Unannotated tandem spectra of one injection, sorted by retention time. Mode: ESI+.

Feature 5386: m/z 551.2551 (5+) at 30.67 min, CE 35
strong (>30%): 652.1082
medium (5-30%): 539.3390 541.8803 544.4623 626.6647 647.4835 1950.1780 1991.4091 1996.4060
weak (<5%): 542.6359 648.2538 1958.3583 1968.1858 1999.8210

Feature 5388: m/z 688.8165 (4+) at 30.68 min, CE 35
strong (>30%): 647.5969 652.0486 680.2385 768.8882 835.2518 862.8941 868.7776 869.5537 1984.3990
medium (5-30%): 673.7851 769.6085 829.4313 1967.6556 1976.1775

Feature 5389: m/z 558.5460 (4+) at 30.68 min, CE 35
strong (>30%): 694.6324 700.6513
medium (5-30%): 518.2265 545.3895 639.1220 640.6666 646.7061 662.9147 683.3826 684.4977 688.8920 690.7136 1971.4103 1986.5011

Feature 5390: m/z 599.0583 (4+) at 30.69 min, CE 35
strong (>30%): 742.7159 748.6468 754.7288 1962.4280 1998.0544
medium (5-30%): 558.7934 586.4777 700.7039 736.8670 744.7249 1948.7557 1978.2064 1988.1246 1989.4469

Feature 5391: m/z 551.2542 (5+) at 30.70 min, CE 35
strong (>30%): 652.0141
medium (5-30%): 539.2122 542.0588 544.4339 626.6596 647.5286 1942.8865
weak (<5%): 518.3238 539.8859 540.9382 588.2404 641.0204 1907.1937 1999.1744

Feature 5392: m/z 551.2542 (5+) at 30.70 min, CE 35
strong (>30%): 651.8900
medium (5-30%): 538.4297 539.2462 541.8107 626.7197 647.4404 1968.4208 1989.9777
weak (<5%): 517.5596 544.3065 652.8341 1901.2345 1983.1014 1994.5447

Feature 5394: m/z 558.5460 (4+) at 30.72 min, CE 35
strong (>30%): 694.6808 700.7290
medium (5-30%): 518.2319 639.4105 646.4987 662.8786 684.6144 688.6218 690.8221 1900.1700 1909.9413 1982.2472 1984.4205 1987.9846

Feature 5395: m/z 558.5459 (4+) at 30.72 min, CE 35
strong (>30%): 694.6074 700.5907
medium (5-30%): 513.9311 518.1400 545.2399 628.6003 633.2371 646.7286 657.0733 684.5394 688.5997 690.4186 691.0212 1952.1780

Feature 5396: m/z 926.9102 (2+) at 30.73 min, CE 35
strong (>30%): 905.5262 1807.0294
medium (5-30%): 781.5015 906.6214 915.2865 1108.3508 1109.3046 1271.3658 1399.2996 1400.0690 1400.6998 1562.5529 1765.0714 1838.3622

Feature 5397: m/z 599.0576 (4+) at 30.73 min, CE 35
strong (>30%): 748.7093 754.5805 1932.6067 1944.5642 1949.8348 1973.2883
medium (5-30%): 742.6630 755.2086 1948.1677 1952.5427 1965.9283 1972.1517 1991.7483 1997.2587

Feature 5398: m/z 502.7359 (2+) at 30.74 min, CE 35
strong (>30%): 412.9762 484.7239 493.8576 588.4835
medium (5-30%): 245.1821 379.7736 394.8670 403.7911 421.7732 475.4177 485.4112 587.8691
weak (<5%): 460.4414 806.5648

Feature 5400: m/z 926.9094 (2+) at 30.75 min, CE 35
strong (>30%): 763.5696 863.1328 908.6712 909.2808 915.2842 1695.3055 1797.7775 1827.9991
medium (5-30%): 836.8013 1064.5085 1400.1515 1836.5555 1842.5789 1844.5579

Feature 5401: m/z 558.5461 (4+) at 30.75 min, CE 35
strong (>30%): 694.6052 700.6815
medium (5-30%): 518.3384 662.9828 682.4641 685.1023 690.5081 1892.4733 1907.3156 1952.8201 1965.2786 1971.5515 1982.1809 1998.7976

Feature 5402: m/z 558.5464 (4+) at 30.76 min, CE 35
strong (>30%): 694.6044 700.5296
medium (5-30%): 518.1299 545.4783 633.1474 640.5847 662.7388 677.2025 682.7495 684.7217 688.5087 690.6674 1944.3601 1961.0419

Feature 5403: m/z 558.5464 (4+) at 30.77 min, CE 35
strong (>30%): 694.7867 700.7430
medium (5-30%): 518.3121 628.7518 646.8135 663.0770 682.6559 684.8220 688.7570 690.6807 1948.4452 1988.2283 1994.7316 1995.5587

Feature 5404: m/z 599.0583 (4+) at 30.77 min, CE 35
strong (>30%): 742.6782 748.7769 754.8386 1955.7384 1967.0743 1985.7366
medium (5-30%): 558.8588 585.7998 700.4969 716.9527 1939.1116 1963.9625 1974.9532 1997.4191

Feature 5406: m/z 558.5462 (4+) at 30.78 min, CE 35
strong (>30%): 694.5802 700.5502 1981.5282
medium (5-30%): 518.1323 628.6406 633.1794 662.8503 684.7689 688.5233 690.5849 1849.4152 1860.4210 1935.7405 1979.9430

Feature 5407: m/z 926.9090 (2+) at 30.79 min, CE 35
strong (>30%): 865.3103 875.6920 878.1315 910.6118 918.1963 1073.2783 1514.3053 1696.1661 1831.7731 1849.2382
medium (5-30%): 795.6095 905.4737 909.0901 1847.7235

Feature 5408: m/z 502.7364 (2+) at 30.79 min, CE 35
strong (>30%): 412.8004 484.7147 493.7770
medium (5-30%): 368.3401 379.7877 394.8022 413.4393 421.8412 485.4190 494.3948 588.4487 824.4880
weak (<5%): 380.4203 403.7209

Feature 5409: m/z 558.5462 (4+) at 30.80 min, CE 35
strong (>30%): 694.8348 700.7711
medium (5-30%): 518.2804 628.7527 633.3089 639.3672 640.6896 646.6909 663.0359 677.3633 678.6068 688.6605 690.6210 1984.3801

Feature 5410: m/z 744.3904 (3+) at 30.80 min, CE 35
strong (>30%): 662.6306 672.6005 1934.6653 1992.3827 1997.8665
medium (5-30%): 694.6650 720.4923 726.6889 732.5143 1874.4583 1891.9960 1961.5494 1963.8256 1991.0486

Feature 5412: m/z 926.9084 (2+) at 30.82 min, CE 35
strong (>30%): 828.3455 860.9225 901.9864 905.4107 908.0274 1140.3027 1744.4015 1840.9049 1847.8025
medium (5-30%): 772.5207 854.9408 872.2490 880.8991 1321.2933

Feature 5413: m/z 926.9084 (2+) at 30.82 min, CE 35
strong (>30%): 905.5578 1108.5610 1399.2740
medium (5-30%): 292.1649 495.1846 635.6766 700.3525 781.3741 902.5836 913.0017 948.2653 1270.3678 1561.7404 1777.3961

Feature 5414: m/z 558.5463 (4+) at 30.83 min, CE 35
strong (>30%): 694.9523 700.7106
medium (5-30%): 633.3881 639.2397 646.6797 677.5651 684.9146 688.8945 690.9398 701.5682 1916.5354 1948.4681 1960.2415 1972.7303

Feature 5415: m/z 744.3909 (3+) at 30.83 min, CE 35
strong (>30%): 662.7330 672.7007 732.7543
medium (5-30%): 611.2722 666.8361 677.2835 678.5698 716.8802 720.5831 726.5799 730.4587 1966.8313 1970.6375 1992.6741

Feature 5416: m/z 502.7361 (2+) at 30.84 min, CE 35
strong (>30%): 412.9289 484.8119 493.8708
medium (5-30%): 379.7422 380.3669 394.7627 403.8602 421.8399 422.4444 458.3269 588.2388
weak (<5%): 395.4420 466.3309 824.6075

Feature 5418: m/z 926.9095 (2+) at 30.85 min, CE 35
strong (>30%): 1108.5328 1399.6167 1561.2218
medium (5-30%): 291.9484 635.6887 781.0772 898.2294 904.7480 905.5886 909.0098 1270.7867 1398.9359 1803.7018 1838.3099

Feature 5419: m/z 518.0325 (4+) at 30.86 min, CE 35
strong (>30%): 640.6074 646.5616 1935.3365
medium (5-30%): 504.5481 505.1949 579.2414 585.0662 608.9747 634.5336 868.3848 877.2338 1919.3958 1963.2649 1972.1497

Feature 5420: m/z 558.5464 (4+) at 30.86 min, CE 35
strong (>30%): 694.7878 700.7773
medium (5-30%): 518.3440 633.3809 646.6863 663.0392 683.2614 684.8348 688.7484 690.7183
weak (<5%): 628.4565 639.2468 677.5152 958.4274

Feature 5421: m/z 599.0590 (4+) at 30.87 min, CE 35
strong (>30%): 742.5392 748.5628 754.5889 1941.7385
medium (5-30%): 589.5457 710.6014 716.9325 730.9169 736.6841 744.7093 1935.5219 1956.2448 1967.5193 1987.1605

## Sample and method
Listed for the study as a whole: food metagenome, blank sample
Acquired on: LTQ-FT (Thermo Fisher Scientific)
This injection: organism: food metagenome; food: Lactic acid bacteria beverages
Study: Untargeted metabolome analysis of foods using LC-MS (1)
